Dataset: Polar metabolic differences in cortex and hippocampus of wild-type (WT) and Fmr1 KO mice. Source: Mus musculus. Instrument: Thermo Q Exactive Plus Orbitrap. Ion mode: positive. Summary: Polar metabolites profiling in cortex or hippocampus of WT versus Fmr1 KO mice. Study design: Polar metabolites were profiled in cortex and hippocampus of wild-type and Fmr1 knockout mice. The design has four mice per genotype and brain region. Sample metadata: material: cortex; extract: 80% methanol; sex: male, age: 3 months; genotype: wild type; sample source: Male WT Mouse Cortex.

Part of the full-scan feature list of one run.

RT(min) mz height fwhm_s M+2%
1.92 86.097 1.1e6 13 -
1.99 226.180 1.3e6 7 -
2.04 548.540 1.3e6 7 6
2.04 566.551 7.3e5 7 -
2.04 659.240 6.6e5 9 -
2.06 274.092 6.2e6 7 1
2.06 239.139 2.7e6 9 -
2.06 292.103 2.4e6 9 -
2.06 948.330 8.7e5 10 18
2.06 231.170 7.4e5 7 -
2.06 121.029 7.3e5 10 -
2.06 239.148 6.3e5 7 -
2.09 171.113 2.4e6 23 -
2.09 529.298 9.6e5 10 -
2.16 146.980 1.9e6 4 -
2.16 195.123 1.0e6 22 -
2.16 260.185 7.1e5 19 -
2.16 103.956 5.9e5 4 -
2.23 118.086 7.8e6 58 -
2.23 171.113 2.8e6 22 -
2.23 157.079 1.9e6 20 -
2.23 104.107 1.8e6 10 -
2.33 144.982 8.3e6 6 44
2.33 114.092 3.6e6 22 -
2.33 103.956 1.1e6 6 -
2.45 104.071 1.5e6 44 -
2.55 88.076 3.4e6 45 -
2.55 104.107 2.3e6 6 -
2.55 113.108 1.3e6 42 -
2.55 151.096 6.5e5 29 -
2.64 158.096 3.4e6 7 -
2.64 155.154 3.1e6 6 -
2.74 298.097 7.0e5 32 -
2.84 144.982 8.0e6 6 43
2.84 158.096 2.1e6 10 -
2.84 114.066 1.8e6 17 -
2.84 103.956 8.9e5 9 -
2.86 104.107 2.7e6 6 -
2.86 215.154 2.3e6 9 -
2.86 111.092 1.0e6 16 -
2.91 123.055 2.8e8 10 -
2.91 88.076 3.5e6 10 -
2.93 74.097 4.9e6 48 -
2.96 113.108 1.5e6 17 -
2.96 123.048 8.0e5 17 -
2.96 96.045 6.1e5 23 -
2.98 123.051 2.7e6 17 -
2.98 123.059 1.6e6 23 -
2.98 123.062 1.1e6 17 -
2.98 530.529 9.1e5 11 -
2.98 125.060 7.2e5 22 -
2.98 123.064 6.0e5 19 -
3.03 124.059 2.2e7 22 -
3.03 80.050 2.3e6 20 -
3.05 123.055 3.2e8 13 -
3.05 136.039 6.7e5 23 -
3.10 246.170 2.3e6 52 -
3.12 170.092 6.4e5 22 -
3.15 144.982 7.3e6 9 44
3.15 118.086 6.9e6 12 -
3.15 171.149 6.3e6 17 -
3.15 158.096 4.6e6 10 -
3.15 88.076 4.1e6 16 -
3.15 153.066 1.8e6 22 -
3.15 103.956 7.7e5 12 -
3.20 98.985 1.2e6 27 -
3.20 250.093 1.0e6 20 -
3.29 104.071 1.3e6 42 -
3.36 116.071 7.2e5 30 -
3.44 158.096 4.9e6 10 -
3.44 88.076 3.7e6 26 -
3.44 183.078 2.9e6 325 -
3.44 114.092 6.7e5 10 -
3.46 171.149 8.0e6 22 -
3.46 144.982 5.8e6 15 -
3.46 146.980 2.6e6 10 -
3.46 113.108 1.6e6 23 -
3.46 104.107 1.5e6 15 -
3.46 111.092 1.3e6 15 -
3.46 103.956 7.3e5 9 -
3.58 114.092 6.2e5 13 -
3.61 114.066 2.4e6 33 -
3.63 111.092 1.1e6 9 -
3.68 530.529 8.9e5 10 -
3.68 158.154 8.5e5 163 -
3.70 271.074 8.9e5 38 -
3.77 232.154 1.1e7 51 1
3.85 171.149 8.2e6 39 -
3.85 158.096 6.1e6 6 -
3.85 155.154 4.4e6 6 -
3.85 114.066 4.3e6 17 -
3.85 104.107 3.7e6 4 -
3.85 157.079 2.9e6 10 -
3.85 199.180 2.6e6 91 -
3.85 111.092 2.3e6 6 -
3.85 215.154 2.3e6 6 -
3.85 113.108 2.1e6 17 -
3.85 185.111 1.2e6 6 -
3.85 139.123 9.9e5 71 -
3.85 103.956 8.4e5 6 -
3.85 279.093 7.3e5 10 -
3.85 172.112 6.6e5 10 -
3.85 150.055 6.4e5 23 -
3.85 114.128 6.3e5 6 -
3.87 144.982 4.0e6 6 107
3.87 88.076 3.9e6 19 -
3.87 86.097 2.8e6 4 -
3.97 144.982 1.3e7 4 -
3.97 146.980 6.0e6 4 -
3.97 155.154 3.8e6 6 -
3.97 157.079 3.7e6 6 -
3.97 215.154 3.3e6 6 -
3.97 104.107 2.3e6 6 -
3.97 113.108 1.8e6 9 -
3.97 185.111 1.8e6 6 -
3.97 530.529 1.8e6 9 -
3.97 279.093 1.4e6 6 -
3.97 194.085 7.6e5 30 -
3.97 168.069 7.3e5 4 -
3.97 264.268 7.0e5 7 -
4.06 268.123 7.7e5 29 -
4.09 155.154 4.1e6 6 -
4.09 269.101 4.1e6 33 -
4.09 215.154 3.1e6 6 -
4.09 157.079 2.8e6 7 -
4.09 185.111 1.5e6 6 -
4.09 144.982 1.4e6 6 -
4.09 146.980 7.2e5 6 -
4.09 119.035 6.0e5 32 -
4.11 268.104 2.9e8 32 1
4.11 479.191 1.9e6 37 -
4.13 136.062 3.0e7 45 -
4.13 272.096 1.2e6 23 -
4.16 268.116 1.7e6 36 -
4.16 372.077 1.1e6 42 -
4.16 294.100 8.8e5 30 -
4.18 113.108 2.1e6 7 -
4.21 178.123 1.4e7 66 -
4.21 74.097 8.3e6 6 -
4.21 158.096 4.5e6 9 1
4.21 88.076 3.6e6 39 -
4.21 114.066 2.1e6 17 -
4.21 86.097 7.8e5 6 -
4.30 144.982 3.0e6 6 -
4.30 146.980 1.3e6 6 -
4.40 141.066 1.2e6 7 -
4.42 171.149 4.8e6 32 -
4.42 113.108 2.0e6 19 -
4.42 202.107 1.5e6 37 -
4.42 184.097 6.7e5 39 -
4.45 220.118 2.9e7 37 1
4.45 123.055 2.6e6 25 -
4.45 144.982 2.1e6 6 -
4.45 146.980 9.0e5 6 -
4.49 114.092 6.0e5 16 -
4.59 218.139 1.1e7 36 1
4.59 74.097 3.3e6 14 -
4.59 242.100 1.4e6 23 -
4.62 95.061 7.9e5 16 -
4.64 158.096 4.8e6 6 -
4.64 215.154 2.2e6 6 -
4.64 115.070 1.7e6 13 -
4.64 104.107 1.4e6 6 -
4.64 139.123 8.8e5 13 -
4.64 172.112 6.8e5 6 -
4.64 171.076 6.0e5 35 -
4.66 114.066 3.7e7 20 -
4.66 120.081 1.3e7 9 -
4.66 113.108 2.1e6 13 -
4.66 166.072 8.6e5 22 -
4.69 103.055 1.2e6 10 -
4.71 241.154 5.5e6 36 1
4.71 130.159 9.3e5 16 -
4.74 121.084 1.6e6 10 -
4.76 213.098 1.5e6 126 -
4.76 139.123 7.6e5 6 -
4.78 113.035 1.3e6 12 -
4.78 214.091 9.7e5 123 -
4.81 120.081 2.3e7 14 -
4.81 166.086 2.1e7 19 -
4.81 103.055 2.0e6 13 -
4.81 158.118 1.8e6 26 -
4.81 229.155 1.4e6 38 -
4.83 118.065 6.8e5 17 -
4.86 212.095 1.9e7 126 -
4.86 234.077 2.6e6 22 5
4.88 250.051 1.2e6 29 10
4.88 86.061 6.0e5 50 -
4.90 137.046 2.6e7 6 -
4.90 113.108 2.2e6 14 -
4.90 139.123 8.4e5 10 -
4.90 130.159 8.2e5 10 -
4.93 132.102 1.3e6 6 -
4.93 95.061 1.3e6 23 -
4.93 144.102 7.5e5 7 -
4.95 141.066 4.6e6 32 -
4.95 171.149 4.4e6 12 -
4.95 88.076 3.6e6 26 -
4.95 113.035 1.7e6 17 -
4.95 86.097 8.9e5 7 -
